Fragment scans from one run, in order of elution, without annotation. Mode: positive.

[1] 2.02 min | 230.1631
m/z 86.089, 49; 98.129, 79; 110.082, 15; 131.066, 92; 152.136, 24; 170.066, 32; 182.090, 20; 184.124, 28; 194.138, 20; 201.145, 34; 202.149, 45; 203.090, 22; 212.106, 100; 212.998, 24.

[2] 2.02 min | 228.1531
m/z 126.012, 15; 154.003, 18; 164.087, 16; 168.119, 24; 169.054, 15; 180.119, 42; 182.076, 48; 183.064, 25; 184.075, 12; 198.126, 14; 200.091, 68; 201.160, 43; 210.119, 100; 211.169, 41.

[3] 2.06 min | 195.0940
m/z 69.968, 16; 97.122, 19; 98.078, 15; 125.095, 25; 166.161, 98; 167.153, 100; 168.135, 5; 176.084, 5; 177.113, 5.

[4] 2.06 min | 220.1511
m/z 149.054, 20; 151.060, 22; 177.109, 100; 178.075, 15; 192.055, 9; 202.079, 6.

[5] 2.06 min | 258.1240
m/z 97.073, 23; 112.029, 6; 143.034, 16; 164.036, 13; 182.148, 14; 184.051, 7; 202.081, 7; 209.192, 9; 210.164, 86; 211.020, 5; 212.126, 100; 213.129, 5; 230.160, 7; 240.129, 5.

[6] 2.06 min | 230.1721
m/z 98.075, 81; 99.069, 18; 100.137, 17; 110.051, 26; 128.170, 27; 140.119, 17; 152.115, 26; 153.082, 15; 158.080, 13; 170.118, 44; 194.138, 28; 203.081, 20; 212.158, 100; 213.024, 17.

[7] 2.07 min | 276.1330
m/z 132.094, 12; 144.058, 6; 230.140, 38; 231.117, 3; 248.120, 33; 248.972, 4; 258.156, 100; 259.132, 5.

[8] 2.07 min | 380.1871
m/z 195.164, 100; 237.200, 11; 290.130, 25; 291.138, 13; 306.146, 91; 307.074, 22; 320.123, 22; 332.118, 10; 344.115, 31; 350.181, 13; 353.126, 17; 361.149, 16; 362.125, 68; 363.129, 40.

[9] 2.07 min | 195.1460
m/z 98.066, 16; 125.076, 16; 152.967, 3; 166.147, 10; 167.120, 100; 168.074, 13.

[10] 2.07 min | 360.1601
m/z 195.055, 7; 247.057, 4; 283.066, 3; 312.173, 100; 312.954, 5; 314.225, 4; 315.117, 10; 316.134, 10; 324.104, 5; 325.164, 6; 331.257, 5; 332.139, 13; 333.077, 4; 342.098, 24.

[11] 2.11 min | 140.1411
m/z 84.047, 84; 95.116, 4; 96.091, 11; 97.081, 3; 112.142, 11; 122.082, 100; 123.048, 3.

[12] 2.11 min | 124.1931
m/z 58.019, 8; 67.886, 8; 81.073, 21; 82.043, 12; 83.018, 23; 96.004, 100; 97.055, 27; 98.025, 8; 109.012, 4.

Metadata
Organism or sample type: Trichophyton erinacei
Instrument: Orbitrap Fusion
Run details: material: culture broth extract; strain: IMI 101051; extract: HP-20 resin, acetone eluate; medium: Sabouraud dextrose broth
Dataset: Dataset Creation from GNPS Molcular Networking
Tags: Hedgehog, Trichophyton, Benzylpenicillin
Repository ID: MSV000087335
